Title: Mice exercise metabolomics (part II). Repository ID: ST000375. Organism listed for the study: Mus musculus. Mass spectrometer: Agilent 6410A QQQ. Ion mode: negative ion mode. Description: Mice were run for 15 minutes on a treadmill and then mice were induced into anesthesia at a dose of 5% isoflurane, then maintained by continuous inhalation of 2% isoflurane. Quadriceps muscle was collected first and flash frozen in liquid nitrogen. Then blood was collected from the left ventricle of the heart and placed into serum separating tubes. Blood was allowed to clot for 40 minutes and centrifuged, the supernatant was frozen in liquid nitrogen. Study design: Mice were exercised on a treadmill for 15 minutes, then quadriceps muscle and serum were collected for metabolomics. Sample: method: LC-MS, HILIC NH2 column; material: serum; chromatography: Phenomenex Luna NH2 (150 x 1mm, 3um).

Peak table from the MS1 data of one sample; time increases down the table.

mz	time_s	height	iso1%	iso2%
435.087	1896	6.8e2	-	-
248.046	1897	1.4e3	-	-
1040.039	1897	1.3e3	-	-
345.093	1898	8.5e2	-	-
208.074	1899	2.1e3	-	-
444.984	1899	6.9e2	-	-
280.986	1900	8.2e2	-	-
310.906	1900	8.1e2	-	-
274.054	1902	1.1e3	-	-
332.917	1902	9.5e2	-	-
198.958	1902	7.2e2	-	-
199.173	1903	1.2e3	-	-
330.084	1904	6.7e2	-	-
227.205	1905	1.6e3	-	-
345.096	1905	9.5e2	-	-
980.282	1905	8.8e2	-	-
129.095	1906	1.4e3	-	-
364.893	1906	1.1e3	-	-
173.959	1907	1.1e3	-	-
644.962	1907	7.9e2	-	-
144.069	1907	7.5e2	-	-
177.045	1908	1.2e3	-	-
284.271	1908	7.3e2	-	-
248.049	1909	1.5e3	-	-
211.066	1909	7.3e2	-	-
326.032	1911	7.3e2	-	-
337.899	1911	6.8e2	-	-
190.021	1912	6.6e2	-	-
365.039	1913	7.2e2	-	-
195.813	1914	1.9e3	-	-
263.058	1914	1.4e3	-	-
329.099	1914	6.9e2	-	-
130.996	1915	8.1e2	-	-
330.084	1915	8.0e2	-	-
327.018	1915	7.4e2	-	-
339.036	1916	1.4e3	-	-
253.023	1916	7.4e2	-	-
325.022	1917	1.7e3	-	-
230.988	1917	1.0e3	-	-
160.845	1917	7.8e2	-	-
174.061	1917	6.7e2	-	-
171.141	1918	2.2e3	-	-
271.160	1918	7.4e2	-	-
284.269	1918	7.1e2	-	-
1031.977	1918	6.7e2	-	-
256.239	1919	1.6e3	-	-
194.908	1920	2.1e3	-	-
331.923	1920	7.0e2	-	-
115.078	1921	2.2e3	-	-
265.151	1921	1.4e3	-	-
997.007	1921	7.0e2	-	-
259.926	1924	7.6e2	-	-
174.958	1926	9.6e2	-	-
136.894	1926	8.4e2	-	-
311.915	1926	8.3e2	-	-
280.986	1926	7.9e2	-	-
234.006	1927	9.2e2	-	-
337.903	1927	8.0e2	-	-
162.841	1927	7.3e2	-	-
250.983	1927	6.6e2	-	-
257.927	1928	9.0e2	-	-
262.067	1928	8.3e2	-	-
199.808	1929	1.2e3	-	-
284.267	1929	8.8e2	-	-
209.937	1930	1.4e3	-	-
171.104	1930	6.9e2	-	-
177.044	1931	1.3e3	-	-
284.272	1932	7.2e2	-	-
134.897	1934	2.1e3	-	-
209.070	1936	1.0e3	-	-
195.039	1937	7.0e2	-	-
271.088	1938	9.1e2	-	-
287.913	1939	1.5e3	-	-
444.982	1939	7.1e2	-	-
174.956	1940	1.1e3	-	-
356.998	1940	7.3e2	-	-
330.925	1941	1.6e3	-	-
272.888	1941	1.3e3	-	-
345.091	1941	1.1e3	-	-
196.908	1941	9.8e2	-	-
121.036	1941	9.7e2	-	-
173.961	1941	8.5e2	-	-
364.896	1941	8.4e2	-	-
135.975	1942	8.6e2	-	-
271.162	1942	8.3e2	-	-
327.023	1942	8.0e2	-	-
316.063	1942	7.1e2	-	-
193.057	1943	2.0e3	-	-
417.076	1943	1.5e3	-	-
235.184	1943	1.3e3	-	-
313.917	1944	7.6e2	-	-
313.910	1945	8.0e2	-	-
190.016	1945	7.2e2	-	-
241.221	1946	7.8e2	-	-
262.067	1946	7.4e2	-	-
234.002	1946	7.1e2	-	-
435.087	1947	8.0e2	-	-
225.083	1947	7.3e2	-	-
271.158	1948	9.0e2	-	-
272.886	1949	1.7e3	-	-
694.950	1949	8.8e2	-	-
173.957	1950	8.0e2	-	-
352.857	1950	7.4e2	-	-
230.989	1951	1.1e3	-	-
326.034	1952	7.8e2	-	-
211.067	1953	6.7e2	-	-
280.989	1954	8.2e2	-	-
241.220	1955	8.5e2	-	-
173.962	1955	6.6e2	-	-
280.985	1956	7.9e2	-	-
265.149	1957	1.0e3	-	-
332.918	1957	9.2e2	-	-
209.071	1958	1.2e3	-	-
260.922	1958	7.6e2	-	-
394.979	1958	7.1e2	-	-
365.035	1958	6.8e2	-	-
314.907	1959	1.1e3	-	-
180.994	1959	7.9e2	-	-
241.223	1959	7.3e2	-	-
352.856	1959	6.9e2	-	-
234.925	1960	1.9e3	-	-
248.046	1960	1.5e3	-	-
136.939	1961	1.3e3	-	-
276.933	1961	7.5e2	-	-
198.956	1961	6.6e2	-	-
115.078	1962	1.9e3	-	-
997.015	1963	1.1e3	-	-
190.019	1963	7.5e2	-	-
136.894	1964	7.0e2	-	-
259.924	1965	7.4e2	-	-
194.909	1966	2.2e3	-	-
314.911	1967	1.1e3	-	-
257.929	1967	8.8e2	-	-
271.162	1967	8.7e2	-	-
356.998	1968	6.8e2	-	-
180.993	1969	9.6e2	-	-
196.906	1969	9.0e2	-	-
794.948	1969	6.9e2	-	-
396.866	1969	6.6e2	-	-
115.079	1970	2.2e3	-	-
265.153	1970	8.6e2	-	-
193.057	1971	2.1e3	-	-
143.112	1971	2.0e3	-	-
121.031	1971	1.3e3	-	-
287.915	1971	1.1e3	-	-
173.962	1971	7.1e2	-	-
330.086	1972	8.4e2	-	-
284.273	1972	7.8e2	-	-
275.108	1972	7.4e2	-	-
162.843	1973	1.1e3	-	-
327.019	1973	8.6e2	-	-
694.958	1974	8.7e2	-	-
364.891	1975	1.2e3	-	-
230.989	1975	9.7e2	-	-
141.018	1975	8.0e2	-	-
171.142	1976	1.9e3	-	-
330.922	1976	1.8e3	-	-
417.075	1976	1.6e3	28	-
271.159	1976	1.1e3	-	-
195.035	1976	8.3e2	-	-
235.186	1977	1.0e3	-	-
332.919	1978	8.7e2	-	-
280.986	1979	8.7e2	-	-
394.979	1980	6.6e2	-	-
209.070	1981	9.6e2	-	-
177.044	1982	1.3e3	-	-
214.915	1982	8.3e2	-	-
330.972	1982	7.9e2	-	-
211.066	1982	7.2e2	-	-
235.185	1983	1.3e3	-	-
199.173	1983	1.2e3	-	-
265.149	1983	9.9e2	-	-
250.042	1983	7.5e2	-	-
982.996	1984	1.8e3	-	-
341.035	1985	7.4e2	-	-
313.909	1985	7.2e2	-	-
250.982	1985	6.8e2	-	-
209.937	1986	1.5e3	-	-
263.057	1986	1.4e3	-	-
327.024	1986	8.4e2	-	-
292.894	1986	8.3e2	-	-
233.927	1987	1.9e3	-	-
171.140	1988	2.2e3	-	-
162.842	1989	8.3e2	-	-
284.269	1989	7.3e2	-	-
272.885	1990	1.3e3	-	-
180.994	1992	1.0e3	-	-
326.032	1992	8.0e2	-	-
274.054	1993	1.3e3	-	-
332.916	1993	9.2e2	-	-
214.919	1994	8.8e2	-	-
1040.037	1995	1.3e3	-	-
287.916	1995	1.1e3	-	-
271.087	1995	8.8e2	-	-
196.908	1995	7.7e2	-	-
195.813	1996	1.9e3	-	-
160.847	1996	1.0e3	-	-
138.024	1996	6.6e2	-	-
143.110	1997	2.0e3	-	-
135.973	1997	7.4e2	-	-
